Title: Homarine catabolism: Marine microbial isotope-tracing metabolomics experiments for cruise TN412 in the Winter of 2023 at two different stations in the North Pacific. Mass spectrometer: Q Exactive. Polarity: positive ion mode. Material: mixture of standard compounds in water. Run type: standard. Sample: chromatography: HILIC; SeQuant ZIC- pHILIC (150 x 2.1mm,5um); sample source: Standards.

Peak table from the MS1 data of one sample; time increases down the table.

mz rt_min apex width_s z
288.289 2.68 2.8e4 31 -
186.944 2.68 2.7e4 10 -
96.081 2.69 7.7e4 11 -
108.056 2.71 3.2e4 9 -
383.114 2.71 2.8e4 25 -
285.181 2.71 2.6e4 5 -
107.967 2.72 3.5e4 51 -
186.222 2.72 3.5e4 46 -
239.149 2.72 3.3e4 5 -
217.089 2.72 3.1e4 42 -
318.028 2.72 3.1e4 13 -
115.039 2.74 2.8e4 11 -
139.123 2.74 2.5e4 42 -
124.052 2.75 9.6e4 16 -
418.093 2.75 3.4e4 12 -
164.082 2.75 2.9e4 17 -
313.143 2.75 2.9e4 54 -
310.310 2.75 2.6e4 5 -
190.071 2.77 1.7e5 29 -
373.036 2.77 1.4e5 17 -
112.421 2.77 5.1e4 25 -
89.060 2.77 3.3e4 40 -
235.129 2.79 5.4e4 17 -
177.055 2.79 4.0e4 76 -
158.045 2.80 5.3e4 24 -
167.093 2.80 3.6e4 36 -
230.037 2.80 3.4e4 16 -
138.103 2.80 3.3e4 30 -
112.050 2.80 3.3e4 7 -
139.098 2.80 2.6e4 13 -
506.040 2.80 2.5e4 7 -
96.081 2.82 7.1e4 7 -
228.232 2.82 4.4e4 29 -
355.934 2.82 4.3e4 23 -
141.000 2.83 1.7e5 75 -
190.045 2.83 7.8e4 18 -
365.207 2.83 3.9e4 46 -
122.097 2.83 3.2e4 30 -
146.980 2.85 1.1e5 35 -
88.051 2.85 3.0e4 34 -
119.061 2.85 2.8e4 15 -
381.109 2.86 3.1e4 31 -
353.936 2.88 7.7e4 29 -
142.123 2.88 2.9e4 23 -
147.084 2.89 4.7e4 18 -
424.263 2.91 2.5e4 16 -
171.149 2.92 1.7e5 1496 -
257.267 2.92 3.0e4 23 -
338.056 2.94 6.5e4 63 -
281.149 2.94 6.0e4 47 -
223.096 2.94 4.3e4 11 -
154.086 2.94 2.6e4 17 -
151.087 2.94 2.6e4 7 -
384.358 2.95 4.0e4 40 -
98.060 2.95 3.0e4 15 -
104.037 2.95 2.6e4 8 -
113.109 2.97 2.2e5 170 -
122.027 2.97 1.3e5 21 -
112.024 2.98 3.6e4 48 -
171.138 2.98 2.5e4 30 -
128.071 3.00 3.2e4 30 -
69.045 3.02 1.4e5 10 -
139.988 3.02 3.3e4 40 -
108.081 3.02 2.7e4 9 -
208.983 3.03 6.5e4 29 -
285.200 3.08 8.8e4 29 -
338.067 3.08 4.5e4 19 -
526.079 3.08 3.7e4 22 -
150.027 3.08 2.8e4 13 -
315.300 3.08 2.8e4 8 -
275.117 3.08 2.5e4 11 -
314.992 3.09 1.7e5 18 -
215.142 3.09 1.2e5 14 -
112.051 3.09 6.2e4 6 -
293.010 3.09 4.1e4 18 -
141.102 3.09 4.0e4 31 -
339.162 3.09 3.7e4 16 -
114.113 3.09 2.8e4 16 -
303.109 3.09 2.7e4 16 -
193.002 3.09 2.5e4 8 -
85.077 3.11 2.0e5 6 -
127.050 3.11 1.3e5 15 -
380.078 3.11 7.4e4 28 -
358.233 3.11 6.1e4 34 -
520.355 3.11 5.7e4 18 -
361.144 3.11 4.7e4 11 -
192.066 3.11 3.8e4 16 -
234.185 3.11 3.7e4 8 -
170.085 3.11 3.4e4 12 -
474.201 3.11 3.4e4 19 -
312.229 3.11 2.9e4 20 -
160.097 3.11 2.6e4 9 -
171.014 3.12 8.5e4 18 -
125.090 3.12 2.7e4 16 -
257.153 3.14 1.1e5 23 -
295.033 3.14 3.7e4 16 -
460.993 3.14 3.4e4 15 -
429.279 3.14 3.3e4 53 -
143.154 3.14 2.6e4 22 -
207.018 3.17 3.4e4 30 -
104.037 3.17 2.5e4 7 -
97.065 3.17 2.5e4 8 -
65.027 3.17 2.5e4 16 -
116.071 3.18 3.3e4 22 -
210.017 3.20 4.5e4 19 -
144.077 3.20 4.1e4 35 -
115.087 3.20 3.7e4 16 -
112.201 3.20 3.5e4 12 -
149.082 3.20 2.7e4 8 -
253.968 3.20 2.5e4 24 -
112.421 3.22 5.5e4 5 -
285.098 3.22 5.3e4 22 -
163.098 3.26 3.2e4 24 -
227.212 3.26 2.8e4 12 -
112.421 3.28 5.5e4 7 -
112.062 3.28 4.9e4 5 -
142.086 3.28 4.5e4 25 -
112.025 3.28 2.5e4 8 -
96.081 3.29 1.0e5 56 -
73.040 3.29 3.5e4 18 -
114.128 3.29 3.2e4 12 -
168.069 3.32 4.5e4 25 -
226.180 3.32 3.8e4 28 -
199.180 3.32 2.9e4 18 -
82.053 3.34 2.5e4 28 -
335.978 3.36 4.8e4 19 -
318.028 3.36 3.4e4 6 -
160.097 3.36 2.6e4 6 -
399.109 3.37 6.0e4 12 -
492.324 3.39 4.9e4 51 -
445.164 3.39 3.2e4 9 -
74.061 3.42 2.3e5 170 -
109.076 3.42 2.2e5 5 -
81.045 3.42 1.9e5 25 -
195.123 3.42 1.8e5 5 -
96.056 3.42 1.8e5 5 -
100.051 3.42 1.7e5 8 -
69.045 3.42 1.4e5 8 -
70.066 3.42 1.2e5 39 -
129.066 3.42 1.2e5 6 -
235.129 3.42 1.0e5 5 -
117.102 3.42 9.5e4 6 -
141.113 3.42 8.3e4 5 -
107.061 3.42 6.5e4 5 -
239.149 3.42 5.1e4 27 -
96.045 3.42 4.8e4 52 -
93.045 3.42 4.6e4 8 -
91.051 3.42 4.4e4 17 -
116.071 3.42 3.6e4 6 -
108.081 3.42 3.5e4 5 -
329.280 3.42 3.0e4 15 -
114.119 3.43 1.8e5 81 -
105.045 3.43 5.6e4 15 -
115.095 3.43 4.3e4 14 -
362.092 3.45 4.5e4 58 -
166.975 3.46 3.8e4 5 -
446.119 3.48 3.6e4 8 -
401.061 3.49 7.5e4 20 -
550.131 3.49 4.9e4 6 -
473.197 3.51 1.5e5 9 -
107.071 3.51 5.2e4 9 -
312.040 3.51 5.0e4 16 -
354.099 3.52 5.2e4 7 -
107.967 3.52 3.6e4 7 -
73.065 3.52 3.3e4 12 -
135.054 3.54 1.2e5 17 -
149.941 3.54 6.0e4 21 -
227.221 3.54 3.7e4 12 -
511.163 3.55 4.5e4 5 -
150.213 3.57 6.3e4 21 -
210.058 3.57 4.3e4 6 -
149.601 3.58 1.3e5 16 -
150.556 3.58 1.1e5 16 -
94.040 3.58 9.9e4 20 -
133.051 3.58 8.0e4 15 -
112.421 3.58 6.0e4 23 -
108.043 3.60 1.9e5 14 -
148.062 3.60 4.0e4 12 -
152.047 3.60 3.8e4 22 -
190.045 3.61 8.3e4 27 -
112.175 3.61 5.1e4 7 -
137.082 3.63 2.4e5 5 -
140.082 3.63 2.3e5 5 -
165.114 3.63 1.0e5 6 -
138.066 3.63 9.2e4 6 -
126.066 3.63 8.0e4 7 -
235.129 3.63 5.2e4 7 -
213.094 3.63 5.1e4 93 -
150.174 3.64 9.3e4 17 -
178.122 3.64 5.2e4 9 -
107.071 3.66 6.0e4 5 -
96.045 3.66 4.3e4 20 -
217.107 3.67 4.3e4 13 -
285.200 3.69 5.6e4 7 -
114.128 3.69 3.3e4 8 -
367.094 3.70 2.2e5 38 -
128.071 3.70 4.7e4 13 -
239.149 3.70 4.4e4 12 -
381.109 3.76 5.5e4 11 -
227.212 3.78 2.9e4 7 -
210.058 3.79 5.2e4 52 -
340.268 3.79 5.1e4 14 -
358.233 3.79 4.3e4 16 -
114.113 3.79 3.6e4 22 -
212.033 3.81 7.8e4 18 -
112.421 3.81 5.7e4 6 -
474.201 3.81 3.6e4 9 -
164.136 3.81 3.5e4 13 -
235.129 3.81 2.9e4 6 -
111.807 3.81 2.6e4 10 -
282.030 3.81 2.5e4 25 -
112.175 3.82 7.0e4 11 -
172.060 3.82 3.1e4 17 -
234.918 3.82 2.9e4 29 -
216.095 3.82 2.8e4 39 -
252.109 3.84 1.3e5 26 -
112.051 3.84 6.8e4 19 -
354.099 3.84 4.7e4 44 -
279.159 3.84 4.0e4 37 -
124.059 3.84 2.7e4 15 -
139.123 3.84 2.5e4 19 -
127.073 3.86 8.9e4 82 -
114.128 3.86 4.4e4 5 -
313.143 3.86 3.3e4 15 -
104.037 3.86 2.5e4 20 -
139.018 3.87 6.2e4 16 -
340.348 3.87 3.1e4 16 -
122.097 3.87 3.1e4 29 -
91.042 3.89 3.6e4 21 -
141.113 3.89 3.1e4 36 -
252.025 3.89 2.5e4 7 -
251.985 3.90 6.3e4 126 -
384.403 3.90 3.9e4 18 -
215.088 3.90 3.2e4 15 -
163.075 3.90 2.8e4 12 -
72.045 3.92 2.8e4 12 -
116.071 3.93 5.5e4 23 -
73.040 3.93 3.4e4 22 -
436.342 3.93 3.3e4 24 -
241.003 3.96 4.4e4 11 -
168.946 3.96 3.6e4 25 -
342.107 3.96 2.9e4 30 -
112.077 3.96 2.7e4 13 -
66.035 3.96 2.6e4 8 -
112.201 3.98 2.5e4 5 -
112.421 4.00 6.2e4 10 -
203.103 4.00 4.7e4 62 -
144.175 4.00 4.1e4 16 -
168.069 4.00 3.9e4 9 -
226.053 4.00 3.2e4 41 -
76.040 4.01 3.3e4 14 -
199.169 4.01 3.0e4 24 -
266.007 4.01 2.6e4 7 -
109.102 4.03 2.6e4 18 -
126.066 4.04 2.1e5 6 -
163.098 4.04 2.1e5 7 -
109.076 4.04 2.0e5 4 -
166.098 4.04 1.8e5 4 -
149.082 4.04 1.8e5 7 -
167.093 4.04 1.8e5 8 -
152.082 4.04 1.7e5 5 -
123.067 4.04 1.7e5 5 -
138.066 4.04 1.6e5 4 -
139.098 4.04 1.6e5 6 -
128.082 4.04 1.6e5 4 -
127.087 4.04 1.5e5 4 -
165.114 4.04 1.5e5 5 -
114.066 4.04 1.5e5 5 -
138.103 4.04 1.4e5 6 -
148.087 4.04 1.3e5 7 -
126.103 4.04 1.3e5 10 -
108.056 4.04 1.3e5 5 -
176.093 4.04 1.1e5 4 -
99.067 4.04 1.1e5 6 -
195.123 4.04 1.0e5 4 -
142.097 4.04 9.9e4 7 -
156.077 4.04 9.9e4 5 -
96.056 4.04 9.4e4 7 -
99.092 4.04 7.6e4 5 -
195.088 4.04 6.5e4 7 -
235.130 4.04 6.1e4 5 -
141.102 4.04 5.9e4 7 -
93.045 4.04 5.3e4 10 -
112.421 4.04 4.9e4 6 -
230.140 4.04 4.8e4 5 -
85.040 4.04 4.1e4 9 -
130.086 4.04 3.9e4 41 -
129.066 4.04 3.9e4 24 -
127.050 4.04 3.4e4 6 -
208.127 4.04 2.8e4 14 -
100.040 4.06 2.7e4 14 -
315.301 4.07 5.0e4 61 -
257.153 4.07 4.6e4 26 -
125.038 4.07 3.4e4 6 -
369.135 4.07 3.1e4 38 -
96.081 4.09 8.3e4 33 -
230.248 4.09 7.0e4 68 -
82.066 4.09 5.6e4 16 -
84.081 4.09 3.0e4 22 -
92.058 4.09 2.9e4 18 -
294.952 4.10 1.8e5 96 -
112.062 4.10 4.8e4 11 -
124.039 4.10 4.1e4 26 -
216.067 4.10 3.0e4 11 -
135.102 4.10 2.7e4 15 -
316.188 4.12 5.0e4 10 -
106.053 4.12 2.5e4 15 -
112.421 4.13 5.3e4 8 -
297.041 4.15 2.6e4 25 -
159.030 4.15 2.5e4 7 -
156.998 4.17 2.0e5 11 -
193.095 4.17 9.9e4 31 -
261.121 4.17 9.4e4 51 -
250.051 4.17 6.6e4 16 -
118.123 4.17 3.3e4 42 -
77.039 4.18 3.4e4 7 -
158.154 4.18 3.2e4 42 -
259.148 4.20 5.9e4 44 -
113.035 4.20 5.3e4 14 -
381.109 4.20 3.8e4 6 -
244.263 4.20 3.1e4 45 -
89.080 4.21 3.1e4 14 -
154.086 4.21 2.6e4 5 -
140.082 4.23 2.1e5 6 -
136.087 4.23 2.0e5 4 -
151.098 4.23 2.0e5 4 -
111.092 4.23 1.7e5 4 -
163.098 4.23 1.5e5 6 -
109.076 4.23 1.4e5 4 -
154.097 4.23 1.4e5 5 -
126.066 4.23 1.3e5 5 -
152.082 4.23 1.2e5 4 -
164.093 4.23 1.2e5 6 -
167.093 4.23 9.7e4 5 -
114.066 4.23 9.1e4 4 -
139.098 4.23 8.3e4 6 -
115.087 4.23 5.7e4 11 -
157.097 4.23 4.4e4 25 -
335.158 4.24 3.3e4 29 -
432.238 4.24 2.6e4 27 -
66.035 4.26 3.8e4 39 -
208.170 4.26 3.0e4 12 -
65.027 4.26 2.7e4 27 -
80.050 4.27 9.5e4 59 -
112.175 4.27 7.1e4 12 -
245.113 4.27 6.7e4 29 -
112.051 4.27 6.0e4 5 -
112.421 4.27 5.7e4 12 -
172.060 4.27 3.3e4 17 -
108.081 4.27 3.3e4 31 -
239.149 4.27 3.2e4 16 -
285.098 4.29 4.1e4 53 -
171.138 4.30 3.4e4 64 -
334.310 4.30 2.7e4 5 -
124.059 4.30 2.6e4 16 -
310.310 4.32 3.8e4 64 -
352.072 4.35 3.1e4 16 -
114.113 4.35 3.0e4 17 -
73.040 4.35 2.6e4 11 -
400.244 4.36 9.6e4 187 -
91.051 4.36 4.2e4 64 -
159.030 4.36 2.8e4 7 -
105.045 4.38 4.9e4 18 -
335.978 4.38 4.9e4 5 -
168.946 4.38 2.9e4 27 -
405.200 4.39 4.4e4 36 -
191.111 4.39 3.5e4 39 -
252.025 4.39 2.8e4 16 -
112.087 4.41 1.4e5 6 -
281.149 4.41 5.8e4 26 -
355.934 4.41 4.0e4 42 -
207.018 4.41 3.4e4 52 -
398.087 4.41 3.1e4 38 -
166.975 4.42 3.3e4 24 -
141.051 4.42 3.2e4 23 -
340.348 4.44 3.6e4 32 -
234.134 4.46 3.1e4 7 -
227.212 4.46 3.0e4 6 -
112.087 4.47 1.1e5 4 -
208.127 4.47 2.6e4 7 -
96.081 4.49 7.3e4 11 -
329.280 4.49 3.7e4 35 -
352.072 4.49 3.1e4 9 -
131.118 4.49 2.6e4 22 -
112.051 4.50 5.4e4 13 -
141.113 4.50 3.3e4 19 -
319.055 4.52 4.3e4 53 -
73.065 4.52 3.8e4 11 -
256.059 4.53 3.0e4 37 -
318.028 4.53 2.9e4 25 -
178.986 4.53 2.8e4 5 -
392.287 4.55 3.8e4 48 -
208.170 4.55 3.4e4 18 -
215.088 4.55 3.2e4 40 -
109.102 4.55 3.1e4 39 -
217.089 4.55 3.0e4 27 -
154.026 4.55 2.6e4 11 -
159.030 4.55 2.6e4 10 -
96.081 4.56 8.0e4 9 -
135.102 4.56 3.2e4 26 -
